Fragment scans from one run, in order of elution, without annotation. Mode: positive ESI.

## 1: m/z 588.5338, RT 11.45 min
++++ over 50%	588.5329
++ 4 to 15%	262.2559, 292.2990, 305.2964
+ up to 4%	109.0732, 123.0398, 236.2395, 252.2691, 264.2718, 265.2712, 280.2670, 290.2814, 307.3054, 308.2964, 319.3077, 320.3167, 556.5431, 570.5295, 574.5513, 585.5270, 585.5804, 586.5292, 586.5709

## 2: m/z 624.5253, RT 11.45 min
++++ over 50%	264.2690, 624.5259
+++ 15 to 50%	236.2381, 622.0294
++ 4 to 15%	224.2380, 237.2405, 252.2691, 254.2487, 265.2726, 282.2790, 604.6002
+ up to 4%	540.0063, 605.6100

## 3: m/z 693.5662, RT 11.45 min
++++ over 50%	693.5659
++ 4 to 15%	603.5314
+ up to 4%	137.1332, 164.0080, 282.2527, 310.2871, 339.2900, 340.2950, 367.2819, 410.3277, 575.5145, 604.5370, 605.5374, 653.4538, 674.5834, 690.6239, 691.4185, 691.5610, 691.6493

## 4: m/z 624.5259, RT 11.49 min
++++ over 50%	236.2377, 264.2696, 622.0306
+++ 15 to 50%	624.5270
++ 4 to 15%	224.2393, 237.2426, 252.2682, 254.2485, 265.2725, 282.2800, 393.9697, 475.9941, 477.9923, 540.0086, 604.6004

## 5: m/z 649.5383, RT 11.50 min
++++ over 50%	649.5389
+++ 15 to 50%	262.2532
++ 4 to 15%	263.2570, 280.2638
+ up to 4%	250.2529, 264.2691, 367.2838, 368.2875, 630.6173, 647.6237

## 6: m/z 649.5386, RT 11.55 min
++++ over 50%	262.2534, 649.5381
++ 4 to 15%	250.2523, 263.2569, 264.2680, 280.2644, 630.6187, 647.6236
+ up to 4%	367.2855

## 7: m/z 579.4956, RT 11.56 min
++++ over 50%	579.4960
++ 4 to 15%	268.3011
+ up to 4%	193.0840, 269.3057, 282.2834, 283.2762, 286.3092, 296.2982, 297.2385, 300.2915, 310.3108, 312.3242, 314.3061, 543.4709, 561.4801, 562.5921, 563.5938, 576.5530, 577.3877, 577.5266

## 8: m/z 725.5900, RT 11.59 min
++++ over 50%	725.5925
+++ 15 to 50%	685.4351
++ 4 to 15%	686.4350, 687.4424, 723.5773
+ up to 4%	283.2641, 722.4949, 722.5889

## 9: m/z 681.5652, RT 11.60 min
++++ over 50%	681.5642
++ 4 to 15%	95.0849, 495.2669, 521.4655, 543.4439, 551.3307, 607.3971, 663.4571, 678.5271, 678.5698, 679.5478
+ up to 4%	282.2913, 323.1767, 664.4711, 678.6281

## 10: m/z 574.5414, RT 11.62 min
++++ over 50%	283.2650
+++ 15 to 50%	255.2328, 319.3174, 571.5544, 571.5945, 572.5553
++ 4 to 15%	123.0417, 269.2531, 537.4224, 558.5669, 561.4909, 571.4066

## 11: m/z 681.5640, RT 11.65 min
++++ over 50%	681.5654
+ up to 4%	283.2670, 284.2689, 495.2703, 551.3279, 607.3919, 663.4498, 679.4993, 679.5886

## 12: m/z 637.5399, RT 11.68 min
++++ over 50%	637.5394
+++ 15 to 50%	635.5826
++ 4 to 15%	283.2632, 311.2958
+ up to 4%	137.1321, 236.2387, 284.2654, 299.2846, 312.3010, 339.2921, 367.2816, 616.5360, 616.6263, 634.5443, 635.3596, 635.4182

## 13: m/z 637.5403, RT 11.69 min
++++ over 50%	637.5379
+++ 15 to 50%	635.5899
++ 4 to 15%	283.2626, 311.2945
+ up to 4%	137.1328, 197.0802, 238.1151, 250.2508, 283.1216, 284.2707, 312.2971, 313.2788, 323.1626, 339.2852, 495.4424, 616.5355, 617.5371, 634.4314, 634.5666, 634.6297, 635.4249, 635.4985

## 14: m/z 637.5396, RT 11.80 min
++++ over 50%	637.5383
++ 4 to 15%	283.2645, 311.2946, 635.5891
+ up to 4%	250.2508, 262.2518, 263.2499, 264.2725, 280.2661, 281.2714, 284.2663, 298.2764, 309.2798, 339.2502, 495.4388, 551.4949, 599.5252, 616.5355, 617.5292, 634.5811, 635.4308, 635.5373

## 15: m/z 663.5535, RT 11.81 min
++++ over 50%	663.5557
+++ 15 to 50%	660.5911, 661.5986
++ 4 to 15%	521.4553, 577.5181
+ up to 4%	264.2690, 282.2798, 300.2938, 311.2910, 522.4646, 578.5311, 646.6165

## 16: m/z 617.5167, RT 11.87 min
++++ over 50%	615.5811
+++ 15 to 50%	305.2991, 540.0032, 600.5281, 601.5345, 602.5919, 617.5145
++ 4 to 15%	237.1107, 250.2503, 262.2626, 266.2836, 284.2970, 304.2986, 323.2483, 333.3291, 334.3205, 455.9910, 475.9933, 558.0244, 574.5121, 602.5375, 603.5292, 603.5919, 615.3088, 615.5145

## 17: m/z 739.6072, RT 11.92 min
++++ over 50%	739.6071
+ up to 4%	123.0403, 314.2972, 669.5594, 736.6084, 736.6551, 737.5229, 737.5874, 737.6846

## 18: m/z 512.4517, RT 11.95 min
++++ over 50%	512.4496
+++ 15 to 50%	283.2644
++ 4 to 15%	123.0435, 123.1176, 181.0838, 195.1003, 256.2626, 293.1393, 509.3083, 510.3997, 510.5030

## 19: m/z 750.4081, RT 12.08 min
++++ over 50%	709.3807
+++ 15 to 50%	710.3841, 711.3804, 712.3824

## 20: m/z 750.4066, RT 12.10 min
++++ over 50%	709.3804, 711.3798
+++ 15 to 50%	710.3843, 712.3824

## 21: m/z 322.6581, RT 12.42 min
++++ over 50%	110.0718
+++ 15 to 50%	93.0442
++ 4 to 15%	70.0671, 83.0610, 84.9607, 109.0606, 127.0860, 136.0773, 138.0667, 147.0461, 152.0809, 200.9167, 202.1064, 215.1154, 231.1247

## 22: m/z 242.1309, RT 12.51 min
++++ over 50%	168.0574
+++ 15 to 50%	116.0613, 151.0314, 170.0543
++ 4 to 15%	115.0545, 131.0746, 133.0885, 153.0310, 156.0110, 169.0598, 170.9140, 172.0052

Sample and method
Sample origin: Homo sapiens
Mass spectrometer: maXis
Preparation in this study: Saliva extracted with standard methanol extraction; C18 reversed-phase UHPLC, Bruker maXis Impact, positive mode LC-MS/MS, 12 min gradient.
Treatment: before tooth brushing
Time: time point 1
Material: saliva
Extract: methanol
Title: SEED - Saliva Metabolomics
MassIVE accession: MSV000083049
